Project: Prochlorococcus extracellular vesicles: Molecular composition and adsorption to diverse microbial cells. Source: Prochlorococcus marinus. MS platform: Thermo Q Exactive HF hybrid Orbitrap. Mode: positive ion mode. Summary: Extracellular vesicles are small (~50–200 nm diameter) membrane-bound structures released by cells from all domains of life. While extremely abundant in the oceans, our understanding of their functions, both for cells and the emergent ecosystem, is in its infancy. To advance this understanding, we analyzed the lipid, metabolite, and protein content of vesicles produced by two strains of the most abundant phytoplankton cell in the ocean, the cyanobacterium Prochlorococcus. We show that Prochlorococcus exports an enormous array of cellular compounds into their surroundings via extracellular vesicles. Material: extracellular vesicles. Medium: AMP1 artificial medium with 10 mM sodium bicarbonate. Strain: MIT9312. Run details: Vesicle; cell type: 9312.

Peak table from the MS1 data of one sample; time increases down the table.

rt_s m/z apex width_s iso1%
1035 528.354 7.3e4 218 -
1035 342.961 7.1e4 80 -
1035 181.041 5.0e4 145 -
1035 141.014 4.1e4 12 -
1035 189.113 4.0e4 21 -
1036 83.015 4.6e4 214 -
1036 528.880 3.9e4 26 -
1038 94.547 8.9e4 111 -
1038 184.037 8.2e4 368 -
1039 193.002 4.4e4 30 -
1041 207.018 5.7e4 59 -
1042 200.042 2.4e5 193 -
1042 261.998 1.9e5 225 -
1042 169.046 8.9e4 396 -
1042 183.073 7.8e4 249 -
1042 225.196 3.9e4 10 -
1043 223.033 8.0e4 196 -
1043 244.000 7.0e4 290 -
1043 344.001 4.8e4 131 -
1043 446.915 4.2e4 107 -
1043 505.901 3.8e4 17 -
1044 313.000 3.6e5 207 -
1045 82.014 3.0e5 412 -
1045 262.995 2.1e5 206 14
1045 126.041 6.3e4 347 -
1046 138.027 9.9e4 293 -
1046 328.978 5.3e4 164 -
1047 182.032 3.1e5 201 -
1047 227.018 1.0e5 169 -
1047 490.905 8.5e4 163 -
1047 432.947 6.9e4 149 -
1047 491.906 4.8e4 19 -
1047 314.997 1.1e5 168 -
1047 222.057 5.0e4 132 -
1048 116.082 3.2e5 61 -
1048 143.011 1.2e5 362 -
1048 240.022 1.1e5 131 -
1048 357.981 7.7e4 146 -
1048 124.038 7.1e4 229 -
1048 384.928 6.3e4 131 -
1048 142.119 5.7e4 15 -
1049 238.988 5.2e4 108 -
1050 183.028 3.1e5 182 -
1050 305.988 4.1e4 19 -
1050 177.077 4.0e4 42 -
1052 166.046 1.1e5 474 -
1052 343.005 4.4e4 39 -
1053 257.933 1.7e5 13 -
1053 101.108 8.4e4 93 -
1054 95.025 4.0e4 25 -
1056 259.963 2.7e5 176 -
1056 231.983 1.6e5 143 -
1056 223.954 1.4e5 175 -
1056 115.059 6.1e4 71 -
1056 143.120 4.6e4 13 -
1057 447.949 7.0e4 166 -
1058 186.961 5.2e4 360 -
1058 222.018 3.8e4 8 -
1058 324.936 3.8e4 26 -
1060 199.006 1.3e5 181 -
1060 140.004 4.7e4 134 -
1061 402.927 4.5e4 42 -
1061 339.935 4.4e4 24 -
1061 418.903 4.0e4 23 -
1062 126.078 6.6e4 92 -
1062 437.997 4.4e4 91 -
1063 219.989 6.6e4 104 -
1064 363.946 4.6e4 72 -
1064 241.019 1.1e5 134 -
1064 468.924 9.4e4 190 -
1064 281.946 6.2e4 116 -
1064 271.008 5.8e4 180 -
1064 195.974 5.4e4 145 -
1065 221.023 1.7e5 133 -
1065 233.980 4.7e4 104 -
1066 244.263 5.4e5 4 -
1066 438.379 2.3e5 6 -
1066 452.395 2.3e5 11 -
1066 272.295 1.8e5 5 -
1066 394.353 1.6e5 10 -
1066 408.369 1.4e5 6 -
1066 245.201 1.2e5 3 -
1066 228.196 1.2e5 311 -
1066 120.973 4.4e4 130 -
1067 102.075 4.6e4 24 -
1067 267.977 4.3e4 61 -
1068 269.010 1.8e5 197 -
1068 350.974 1.0e5 213 -
1068 429.983 5.6e4 162 -
1068 209.052 5.4e4 195 -
1068 385.993 4.6e4 127 -
1068 552.893 3.9e4 59 -
1069 469.924 4.6e4 150 -
1069 180.113 4.3e4 116 -
1069 143.067 4.0e4 26 -
1069 193.065 3.9e4 6 -
1070 111.092 5.5e5 9 -
1070 126.103 4.9e5 8 -
1070 243.207 3.6e5 16 12
1070 114.103 2.3e5 8 -
1070 130.098 1.8e5 8 -
1070 113.108 1.1e5 8 -
1070 198.009 1.1e5 174 -
1070 117.103 8.9e4 5 -
1070 156.113 8.6e4 8 -
1070 153.113 8.4e4 10 -
1070 400.244 6.8e4 11 -
1070 152.118 5.6e4 14 -
1070 144.113 5.0e4 6 -
1070 212.164 5.0e4 8 -
1070 170.129 4.0e4 4 -
1071 342.004 1.0e5 160 -
1071 505.901 3.8e4 14 -
1072 237.987 1.3e5 115 -
1072 270.012 5.5e4 200 -
1072 245.186 4.8e4 106 -
1072 492.903 4.8e4 72 -
1072 165.030 4.5e4 133 -
1072 410.939 4.2e4 35 -
1073 150.051 7.7e4 387 -
1074 201.039 2.6e5 199 -
1074 304.987 1.3e5 227 -
1074 261.961 8.1e4 170 -
1075 239.021 2.3e5 140 -
1075 362.945 1.5e5 214 -
1075 226.180 1.2e5 48 -
1075 244.191 6.6e4 15 -
1075 223.021 6.0e4 150 -
1075 434.945 4.2e4 9 -
1075 516.917 3.9e4 64 -
1076 189.113 4.3e4 40 -
1076 153.102 4.1e4 138 -
1076 122.097 3.8e4 19 -
1077 100.087 3.2e5 52 -
1077 142.119 5.6e4 27 -
1077 88.087 5.1e4 14 -
1077 520.877 3.8e4 8 -
1079 100.025 5.5e4 411 -
1079 418.903 3.8e4 23 -
1080 155.982 7.9e4 164 -
1080 84.045 4.0e4 7 -
1081 143.048 3.0e5 424 -
1081 142.054 8.3e4 387 -
1081 619.808 4.0e4 21 -
1082 157.028 1.5e5 387 -
1082 237.001 6.7e4 123 -
1082 86.084 5.1e4 9 -
1084 349.978 1.1e5 225 -
1084 240.998 7.6e4 151 -
1084 277.976 5.5e4 196 -
1084 388.957 4.7e4 62 -
1084 364.943 4.1e4 14 -
1085 225.021 3.3e5 198 -
1085 314.002 1.0e5 147 -
1086 343.005 4.1e4 59 -
1087 232.984 4.2e4 75 -
1087 521.844 4.1e4 12 -
1088 242.000 3.8e4 12 -
1090 258.977 5.2e4 228 -
1091 348.977 3.6e5 267 -
1091 147.113 5.2e4 79 -
1091 382.926 3.9e4 73 -
1092 364.954 7.2e4 208 -
1093 241.952 8.3e4 162 -
1093 239.985 5.9e4 92 -
1093 253.965 5.4e4 129 -
1093 222.024 4.4e4 114 -
1093 107.061 4.1e4 57 -
1094 128.954 1.0e5 63 -
1094 303.953 7.2e4 153 -
1095 344.935 8.5e4 194 -
1095 205.108 4.1e4 46 -
1097 454.929 6.2e4 150 -
1099 112.062 8.2e4 27 -
1099 144.081 5.4e4 16 -
1099 223.987 4.7e4 121 -
1101 165.064 1.7e5 26 -
1101 318.112 1.0e5 45 -
1101 167.154 4.1e4 29 -
1102 152.036 1.4e5 413 -
1102 158.027 4.4e4 46 -
1102 212.164 3.9e4 24 -
1103 207.073 4.2e4 80 -
1103 210.058 4.0e4 19 -
1103 133.076 4.0e4 66 -
1103 95.024 4.0e4 12 -
1103 578.834 3.8e4 6 -
1104 160.133 4.4e4 142 -
1104 156.113 3.9e4 5 -
1105 194.059 1.8e5 402 -
1105 193.063 1.3e5 355 -
1105 142.119 5.2e4 17 -
1105 212.074 4.7e4 16 -
1105 359.139 4.3e4 27 -
1106 195.032 6.4e4 381 -
1106 520.877 3.9e4 8 -
1108 232.119 4.7e4 34 -
1108 193.065 4.6e4 8 -
1109 225.196 3.8e4 30 -
1111 165.051 1.8e5 389 -
